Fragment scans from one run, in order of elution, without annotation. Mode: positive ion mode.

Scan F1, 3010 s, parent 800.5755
86.0967;4%,
184.0732;86%,
185.0762;4%,
477.3319;5%,
548.3660;6%,
588.3629;6%,
729.5377;20%,
800.5747;100%

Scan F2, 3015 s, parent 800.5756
86.0969;3%,
184.0733;55%,
376.2475;3%,
431.3259;3%,
477.3317;3%,
548.3686;6%,
588.3605;7%,
729.5364;20%,
730.5447;5%,
800.5751;100%

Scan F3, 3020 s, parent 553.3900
90.9773;26%,
101.0603;5%,
218.9395;17%,
247.9659;15%,
313.1808;100%,
364.7795;7%,
367.3179;6%,
482.1629;5%,
493.2067;5%,
553.3864;8%

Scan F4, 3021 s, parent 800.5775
66.8833;14%,
86.0967;6%,
184.0732;100%,
729.5374;11%,
800.5740;60%

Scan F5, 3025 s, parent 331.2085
98.9845;20%,
240.8663;4%,
258.8769;20%,
268.2632;13%,
269.2666;86%,
270.2697;13%,
284.8561;7%,
302.8667;24%,
331.2086;100%

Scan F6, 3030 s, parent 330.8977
98.9845;16%,
258.8769;20%,
268.2631;14%,
269.2665;100%,
270.2696;9%,
284.8557;6%,
302.8666;23%

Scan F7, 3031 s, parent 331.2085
98.9846;17%,
240.8664;4%,
258.8770;21%,
268.2632;12%,
269.2666;80%,
270.2697;11%,
284.8560;7%,
302.8668;25%,
331.2087;100%

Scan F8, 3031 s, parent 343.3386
73.0474;8%,
75.0266;14%,
77.0423;19%,
91.0578;33%,
93.0371;40%,
105.0733;13%,
119.0887;8%,
270.8768;8%,
282.2427;100%,
282.2786;10%

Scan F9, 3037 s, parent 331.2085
98.9845;19%,
240.8665;4%,
258.8770;22%,
268.2632;13%,
269.2666;87%,
270.2699;12%,
284.8562;7%,
302.8668;27%,
331.2088;100%

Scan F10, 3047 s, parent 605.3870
50.0175;1%,
80.9480;1%,
90.9769;3%,
446.7552;1%,
496.1436;1%,
605.3869;100%

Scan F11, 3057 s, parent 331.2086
98.9846;19%,
258.8771;21%,
268.2633;13%,
269.2667;87%,
270.2696;13%,
284.8563;7%,
302.8668;29%,
331.2089;100%

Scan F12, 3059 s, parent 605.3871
59.0497;2%,
80.9482;1%,
89.9954;1%,
90.9772;3%,
116.9952;1%,
120.9226;1%,
605.3887;100%

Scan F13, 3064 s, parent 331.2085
98.9846;18%,
240.8659;4%,
258.8771;20%,
268.2633;11%,
269.2667;77%,
270.2697;12%,
284.8563;7%,
302.8668;25%,
331.2088;100%

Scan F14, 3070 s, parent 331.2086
98.9845;16%,
240.8664;3%,
258.8771;20%,
268.2634;14%,
269.2667;80%,
270.2699;12%,
284.8562;7%,
302.8669;24%,
331.2088;100%

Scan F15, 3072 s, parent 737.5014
59.0499;4%,
90.9771;8%,
184.0737;7%,
221.0011;2%,
532.4694;2%,
737.5040;100%

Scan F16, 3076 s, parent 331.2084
98.9845;17%,
258.8771;21%,
268.2633;14%,
269.2667;86%,
270.2697;11%,
284.8561;7%,
302.8668;25%,
331.2087;100%

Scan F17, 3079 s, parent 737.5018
59.0499;3%,
80.9483;3%,
84.0768;2%,
90.9772;7%,
151.9296;2%,
171.0493;2%,
184.0742;3%,
199.8853;2%,
645.9939;2%,
737.5045;100%

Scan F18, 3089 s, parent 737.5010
59.0499;3%,
90.9769;3%,
183.2143;2%,
184.0749;3%,
297.9630;2%,
737.5047;100%

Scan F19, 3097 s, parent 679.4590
59.0500;2%,
71.0862;1%,
86.0970;1%,
89.0601;2%,
90.9770;5%,
148.0145;1%,
184.0733;31%,
185.0766;2%,
554.4534;5%,
679.4598;100%

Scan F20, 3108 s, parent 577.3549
90.9773;4%,
184.0731;2%,
272.8741;7%,
298.8710;2%,
345.7273;2%,
355.0712;3%,
497.2843;9%,
505.3335;2%,
509.2419;2%,
577.3608;100%

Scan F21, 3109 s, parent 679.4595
59.0498;4%,
90.9770;4%,
184.0734;24%,
185.0759;1%,
527.8238;1%,
554.4530;2%,
679.4606;100%

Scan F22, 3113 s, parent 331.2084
98.9846;17%,
258.8771;19%,
268.2634;12%,
269.2667;83%,
270.2699;13%,
284.8558;6%,
302.8669;24%,
331.2088;100%

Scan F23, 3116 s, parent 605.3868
80.9482;1%,
90.9768;5%,
207.7937;1%,
364.7783;2%,
394.9665;1%,
605.3870;100%

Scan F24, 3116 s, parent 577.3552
90.9765;7%,
113.0853;2%,
272.8709;3%,
368.7737;2%,
429.2851;2%,
487.3218;3%,
497.2762;10%,
572.3717;2%,
577.3528;100%

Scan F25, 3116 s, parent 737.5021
58.0455;2%,
59.0498;3%,
66.9785;2%,
90.9771;8%,
184.0737;3%,
292.2014;2%,
351.7504;2%,
371.9119;2%,
518.8204;2%,
737.5034;100%

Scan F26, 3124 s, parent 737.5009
55.9177;2%,
59.0499;5%,
90.9773;9%,
184.0751;3%,
195.1388;2%,
626.5391;3%,
737.5035;100%

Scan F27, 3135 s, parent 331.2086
98.9846;19%,
258.8771;23%,
268.2634;13%,
269.2668;89%,
270.2698;13%,
284.8561;7%,
302.8670;25%,
331.2090;100%

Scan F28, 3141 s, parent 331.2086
98.9846;18%,
240.8667;4%,
258.8772;19%,
268.2634;12%,
269.2668;83%,
270.2700;13%,
284.8560;6%,
302.8669;24%,
331.2089;100%

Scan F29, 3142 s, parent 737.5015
57.9977;2%,
59.0501;2%,
68.0605;2%,
90.9772;5%,
169.0796;2%,
184.0731;4%,
235.9905;2%,
551.5024;2%,
737.5040;100%

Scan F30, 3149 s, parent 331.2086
98.9845;19%,
240.8666;4%,
258.8770;23%,
268.2633;14%,
269.2667;89%,
270.2696;13%,
284.8564;7%,
302.8668;26%,
331.2087;100%

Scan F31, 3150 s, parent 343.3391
75.0267;13%,
77.0424;14%,
91.0579;34%,
93.0371;34%,
105.0734;12%,
119.0889;7%,
274.8719;9%,
282.2429;100%,
282.2784;9%,
283.2458;9%

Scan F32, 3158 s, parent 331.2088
98.9846;20%,
258.8772;23%,
268.2636;14%,
269.2669;89%,
270.2701;13%,
284.8565;8%,
302.8670;27%,
331.2090;100%

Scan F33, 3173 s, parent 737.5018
52.9714;2%,
90.9771;4%,
106.1092;2%,
179.1974;2%,
184.0736;4%,
196.9274;2%,
205.9697;2%,
341.7316;2%,
643.1860;2%,
737.5038;100%

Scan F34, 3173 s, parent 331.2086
98.9846;20%,
240.8665;5%,
258.8772;20%,
268.2634;14%,
269.2668;87%,
270.2699;13%,
284.8560;7%,
302.8670;25%,
331.2090;100%

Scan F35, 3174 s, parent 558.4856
57.0343;3%,
59.0500;71%,
115.0756;3%,
117.0915;18%,
558.4863;100%

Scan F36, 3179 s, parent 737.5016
59.0498;3%,
90.9770;5%,
192.9261;2%,
627.8110;2%,
737.5023;100%

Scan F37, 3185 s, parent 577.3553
90.9769;3%,
166.0637;1%,
182.0154;1%,
232.1770;1%,
272.8722;3%,
300.8643;2%,
375.0321;2%,
497.2749;8%,
577.3524;100%

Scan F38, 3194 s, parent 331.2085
98.9845;20%,
258.8771;22%,
268.2633;15%,
269.2667;91%,
270.2699;12%,
284.8561;6%,
302.8669;25%,
331.2087;100%

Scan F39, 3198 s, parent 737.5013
59.0498;2%,
90.9771;11%,
95.9703;2%,
173.0980;2%,
184.0732;3%,
657.0740;2%,
737.5032;100%

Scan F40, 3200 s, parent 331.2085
98.9845;20%,
240.8663;4%,
258.8770;21%,
268.2635;14%,
269.2667;84%,
270.2701;12%,
284.8563;7%,
302.8669;26%,
331.2088;100%

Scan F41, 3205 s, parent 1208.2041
519.8511;35%,
521.8493;45%,
523.8485;24%,
613.7731;31%,
614.7744;27%,
615.7714;100%,
639.7526;24%,
640.7538;28%,
641.7498;99%,
659.7609;46%

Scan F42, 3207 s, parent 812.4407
86.0970;60%,
184.0732;45%,
248.0031;21%,
291.9920;31%,
310.0034;7%,
391.2250;14%,
417.2409;19%,
450.2986;63%,
476.3139;100%,
477.3173;8%

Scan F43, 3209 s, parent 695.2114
59.0499;11%,
90.9772;13%,
282.8560;8%,
284.8569;29%,
300.8690;17%,
302.8667;100%,
354.3156;7%,
395.3322;9%,
553.7716;9%,
681.1984;11%

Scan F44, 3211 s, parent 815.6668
86.0968;27%,
90.9772;11%,
184.0726;20%,
417.2402;6%,
419.3277;100%,
420.3319;13%,
437.3392;30%,
450.2960;22%,
476.3152;31%,
477.3178;14%

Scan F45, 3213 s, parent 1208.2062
519.8508;33%,
521.8489;36%,
523.8479;26%,
613.7714;33%,
614.7771;29%,
615.7708;100%,
639.7524;33%,
640.7518;24%,
641.7498;96%,
659.7604;44%

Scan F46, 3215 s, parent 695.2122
59.0498;5%,
90.9772;8%,
243.1738;5%,
284.8564;26%,
300.8689;22%,
301.8702;18%,
302.8669;100%,
395.3290;8%,
525.2712;6%,
681.1979;7%

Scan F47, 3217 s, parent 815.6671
86.0970;25%,
90.9771;5%,
184.0730;19%,
419.3283;100%,
420.3328;10%,
437.3400;26%,
450.2987;14%,
476.3120;27%,
477.3178;10%

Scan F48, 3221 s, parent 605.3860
52.0385;1%,
59.0498;1%,
80.9481;1%,
90.9769;3%,
115.0091;1%,
169.9943;1%,
377.1699;1%,
425.0969;1%,
572.9042;1%,
605.3870;100%

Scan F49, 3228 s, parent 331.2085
98.9846;17%,
240.8665;4%,
258.8770;21%,
268.2633;14%,
269.2666;83%,
270.2698;13%,
284.8560;6%,
302.8669;23%,
331.2088;100%

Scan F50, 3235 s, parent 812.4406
86.0969;67%,
90.9770;9%,
184.0738;41%,
248.0027;18%,
291.9918;39%,
310.0060;7%,
417.2393;31%,
450.2971;66%,
476.3132;100%,
540.2435;7%

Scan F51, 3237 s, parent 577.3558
90.9773;4%,
158.9640;2%,
272.8742;3%,
276.8777;2%,
429.2844;2%,
487.3205;2%,
497.2798;4%,
505.3324;3%,
560.2350;2%,
577.3521;100%

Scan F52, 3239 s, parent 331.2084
98.9846;16%,
240.8661;4%,
258.8771;20%,
268.2634;11%,
269.2667;76%,
270.2697;11%,
284.8561;7%,
302.8668;25%,
331.2088;100%

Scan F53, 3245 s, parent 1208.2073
519.8516;36%,
521.8499;35%,
523.8489;20%,
613.7723;33%,
614.7734;31%,
615.7708;100%,
639.7512;30%,
640.7514;39%,
641.7501;100%,
659.7609;39%

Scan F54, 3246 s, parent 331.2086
98.9846;18%,
240.8664;4%,
258.8771;25%,
268.2634;14%,
269.2667;87%,
270.2700;12%,
284.8560;7%,
302.8668;27%,
331.2089;100%

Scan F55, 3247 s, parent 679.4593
59.0130;1%,
59.0499;2%,
89.0602;2%,
90.9771;2%,
141.1164;1%,
184.0732;2%,
554.4534;2%,
679.4607;100%

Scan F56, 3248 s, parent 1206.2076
517.8537;25%,
519.8520;40%,
521.8497;36%,
611.7742;27%,
612.7754;20%,
613.7729;90%,
637.7540;27%,
638.7559;21%,
639.7519;100%,
657.7618;41%

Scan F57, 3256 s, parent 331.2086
98.9846;17%,
240.8658;4%,
258.8771;21%,
268.2634;13%,
269.2667;90%,
270.2700;12%,
284.8566;7%,
302.8669;24%,
331.2089;100%

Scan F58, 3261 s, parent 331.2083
98.9846;17%,
240.8663;4%,
258.8770;22%,
268.2633;13%,
269.2667;84%,
270.2696;12%,
284.8560;7%,
302.8668;26%,
331.2088;100%

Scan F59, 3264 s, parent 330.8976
98.9846;16%,
258.8771;17%,
268.2633;14%,
269.2667;100%,
270.2696;9%,
284.8559;6%,
302.8669;22%

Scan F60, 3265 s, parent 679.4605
59.0499;2%,
89.0603;3%,
90.9772;2%,
176.9830;1%,
184.0734;2%,
238.9225;1%,
485.4978;1%,
554.4523;2%,
573.1083;1%,
679.4604;100%

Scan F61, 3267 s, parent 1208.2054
519.8516;37%,
521.8487;41%,
523.8498;27%,
613.7723;39%,
614.7745;27%,
615.7714;91%,
639.7520;33%,
640.7536;25%,
641.7501;100%,
659.7603;36%

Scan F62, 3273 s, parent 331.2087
98.9846;15%,
240.8665;4%,
258.8772;23%,
268.2635;13%,
269.2668;86%,
270.2700;12%,
284.8562;8%,
302.8669;27%,
331.2090;100%

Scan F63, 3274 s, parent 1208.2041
519.8503;34%,
521.8486;36%,
523.8506;23%,
613.7733;31%,
614.7725;32%,
615.7711;100%,
639.7519;30%,
640.7552;36%,
641.7501;96%,
659.7623;37%

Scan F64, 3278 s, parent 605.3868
59.0498;1%,
69.0706;2%,
77.9468;1%,
90.9769;3%,
107.0703;1%,
121.9229;1%,
170.0074;1%,
346.8207;1%,
605.3878;100%

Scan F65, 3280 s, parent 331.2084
98.9846;18%,
240.8662;5%,
258.8771;23%,
268.2634;14%,
269.2667;86%,
270.2696;11%,
284.8560;8%,
302.8669;26%,
331.2089;100%

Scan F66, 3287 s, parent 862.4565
86.0970;83%,
125.0000;11%,
181.0262;24%,
248.0026;26%,
291.9920;40%,
476.3139;55%,
500.3138;100%,
501.3201;12%,
503.1497;26%,
562.2289;19%

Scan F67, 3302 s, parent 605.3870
66.9996;10%,
86.0968;3%,
90.9769;5%,
184.0732;2%,
208.1208;1%,
249.7209;1%,
359.8482;1%,
374.0611;1%,
423.9345;1%,
605.3879;100%

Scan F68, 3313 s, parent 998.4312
86.0970;36%,
146.9817;65%,
311.2583;12%,
476.3133;12%,
571.4701;13%,
577.7934;13%,
578.2973;14%,
593.4536;100%,
594.4574;20%,
717.4385;9%

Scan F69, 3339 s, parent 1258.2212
519.8515;39%,
521.8495;39%,
523.8482;23%,
613.7722;39%,
614.7740;29%,
615.7711;100%,
639.7531;38%,
640.7533;36%,
641.7497;97%,
659.7604;47%

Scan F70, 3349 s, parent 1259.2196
521.8486;55%,
523.8465;38%,
615.7700;54%,
616.7715;44%,
617.7686;100%,
641.7493;46%,
642.7507;40%,
643.7477;99%,
660.7611;24%,
661.7585;44%

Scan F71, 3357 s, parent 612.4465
59.0497;9%,
264.2685;100%,
265.2714;16%,
350.2169;10%,
368.2271;6%,
376.2325;13%,
380.2276;15%,
393.2491;9%,
394.2428;99%,
395.2453;12%

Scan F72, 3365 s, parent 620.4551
262.2527;4%,
320.2233;12%,
338.2364;100%,
339.2403;6%,
356.2469;63%,
357.2501;6%,
526.4307;8%

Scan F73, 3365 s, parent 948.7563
86.0969;7%,
413.2662;22%,
476.3129;9%,
558.4850;100%,
559.4875;15%

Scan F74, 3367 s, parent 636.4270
250.2521;9%,
262.2527;100%,
263.2563;16%,
280.2632;14%,
328.1932;12%,
354.2087;77%,
355.2113;8%,
372.2196;5%,
495.4390;6%,
560.4130;12%

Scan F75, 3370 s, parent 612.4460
59.0498;9%,
90.9769;8%,
264.2684;100%,
265.2708;11%,
350.2167;10%,
368.2260;7%,
376.2307;12%,
380.2270;12%,
394.2428;93%,
395.2470;10%

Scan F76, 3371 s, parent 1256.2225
517.8535;24%,
519.8519;41%,
521.8483;37%,
611.7738;26%,
612.7757;23%,
613.7730;100%,
637.7545;26%,
638.7556;20%,
639.7516;98%,
657.7625;51%

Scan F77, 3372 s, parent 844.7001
86.0969;16%,
146.9818;7%,
184.0730;5%,
476.3120;12%,
477.3192;9%,
478.3189;7%,
558.4858;100%,
559.4871;18%,
593.4531;13%

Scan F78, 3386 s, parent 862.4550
86.0969;68%,
181.0264;17%,
248.0021;17%,
291.9922;25%,
310.0027;9%,
417.2407;9%,
476.3135;53%,
500.3132;100%,
503.1533;19%,
562.2280;19%

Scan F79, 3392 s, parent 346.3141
81.0703;5%,
210.8728;6%,
212.8716;9%,
266.2474;12%,
270.8773;6%,
272.8734;7%,
274.8717;8%,
284.2580;100%,
285.2611;35%,
338.8016;9%

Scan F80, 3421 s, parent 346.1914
95.0859;6%,
212.8713;8%,
255.1563;7%,
266.2475;11%,
273.1673;5%,
274.8716;7%,
284.2582;100%,
285.2617;28%,
287.1466;7%,
346.1924;34%

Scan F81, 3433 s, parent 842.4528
86.0969;51%,
163.0159;7%,
184.0736;8%,
251.9986;10%,
295.9874;13%,
417.2401;17%,
418.2436;6%,
476.3131;100%,
477.3168;31%,
478.3184;7%

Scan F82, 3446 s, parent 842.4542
86.0969;53%,
184.0737;8%,
251.9982;7%,
295.9875;15%,
417.2400;19%,
418.2437;7%,
476.3136;100%,
477.3168;31%,
478.3197;7%,
483.1506;7%

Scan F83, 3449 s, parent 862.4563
86.0970;60%,
125.0001;10%,
181.0262;19%,
248.0020;20%,
291.9925;31%,
476.3134;38%,
500.3127;100%,
503.1534;21%,
562.2300;10%,
706.4348;10%

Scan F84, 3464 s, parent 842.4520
86.0969;43%,
163.0155;14%,
184.0735;9%,
251.9987;9%,
295.9873;14%,
417.2385;21%,
418.2455;5%,
476.3132;100%,
477.3160;32%,
478.3188;12%

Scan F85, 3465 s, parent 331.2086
98.9845;17%,
240.8663;4%,
258.8770;23%,
268.2632;13%,
269.2666;83%,
270.2698;11%,
284.8562;8%,
302.8667;26%,
331.2087;100%

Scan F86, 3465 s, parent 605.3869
80.9482;2%,
88.0201;1%,
90.9768;4%,
136.0858;1%,
366.7778;2%,
390.6911;1%,
605.3871;100%

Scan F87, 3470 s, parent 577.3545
80.9481;2%,
90.9768;3%,
91.0581;2%,
95.0855;2%,
158.9640;2%,
272.8779;2%,
358.8171;2%,
497.2758;9%,
505.3231;2%,
577.3530;100%

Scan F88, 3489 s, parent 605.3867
59.0499;1%,
81.0705;2%,
90.9770;2%,
173.0654;1%,
285.1909;1%,
319.1246;1%,
323.2075;1%,
366.7757;2%,
369.2101;1%,
605.3870;100%

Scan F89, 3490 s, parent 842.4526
86.0969;52%,
163.0154;7%,
184.0735;5%,
293.9884;6%,
295.9881;16%,
417.2400;24%,
476.3130;100%,
477.3174;33%,
478.3189;7%,
547.4757;5%

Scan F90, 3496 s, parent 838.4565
86.0969;35%,
163.0155;9%,
184.0738;6%,
248.0022;13%,
291.9918;22%,
310.0025;8%,
417.2404;17%,
476.3131;100%,
477.3174;12%,
538.2191;6%

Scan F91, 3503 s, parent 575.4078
57.0707;13%,
59.0499;25%,
81.0706;17%,
87.0441;12%,
90.9771;25%,
270.8756;18%,
290.2457;20%,
318.3170;18%,
556.5430;13%,
575.4108;100%

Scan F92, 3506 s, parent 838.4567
86.0970;42%,
163.0153;8%,
181.0264;7%,
184.0729;7%,
248.0025;17%,
291.9923;21%,
310.0033;8%,
417.2390;19%,
476.3133;100%,
477.3163;9%

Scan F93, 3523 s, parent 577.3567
80.8972;2%,
90.9764;2%,
110.1045;2%,
239.0925;2%,
300.8671;2%,
466.6917;2%,
497.2753;9%,
505.3280;2%,
517.3211;2%,
577.3522;100%

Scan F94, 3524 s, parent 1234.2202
519.8520;34%,
521.8495;37%,
523.8466;20%,
613.7726;38%,
614.7734;28%,
615.7704;88%,
639.7523;34%,
640.7526;28%,
641.7492;100%,
659.7599;42%

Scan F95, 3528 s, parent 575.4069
57.0708;19%,
90.9769;90%,
182.7907;24%,
270.8775;35%,
285.9203;23%,
311.1895;28%,
318.3142;100%,
366.7790;23%,
475.2524;26%,
556.5438;47%

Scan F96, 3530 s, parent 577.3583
57.0311;2%,
69.0705;3%,
90.9767;2%,
200.9060;2%,
345.9687;2%,
403.3643;2%,
497.2742;8%,
577.3531;100%

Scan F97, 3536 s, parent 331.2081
98.9845;18%,
240.8661;4%,
258.8770;20%,
268.2634;12%,
269.2666;86%,
270.2697;11%,
284.8560;7%,
302.8668;26%,
331.2087;100%

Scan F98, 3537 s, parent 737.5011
81.0702;2%,
86.0261;2%,
90.9773;8%,
168.0785;3%,
184.0740;13%,
235.9807;2%,
737.5042;100%

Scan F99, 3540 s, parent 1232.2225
517.8528;27%,
519.8516;42%,
521.8499;33%,
611.7734;32%,
612.7742;23%,
613.7728;98%,
637.7546;30%,
638.7562;22%,
639.7514;100%,
657.7628;53%

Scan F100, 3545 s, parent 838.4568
86.0969;45%,
90.9772;11%,
184.0733;7%,
248.0026;6%,
291.9919;23%,
310.0019;6%,
417.2402;17%,
476.3127;100%,
477.3191;6%,
479.1538;6%

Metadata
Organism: Bathymodiolus azoricus
MS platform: Q Exactive
Study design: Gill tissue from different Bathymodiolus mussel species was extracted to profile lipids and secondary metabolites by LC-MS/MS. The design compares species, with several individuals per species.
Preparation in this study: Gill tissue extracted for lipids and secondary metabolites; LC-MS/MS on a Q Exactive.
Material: gill tissue
Title: Bathymodiolus comp
MassIVE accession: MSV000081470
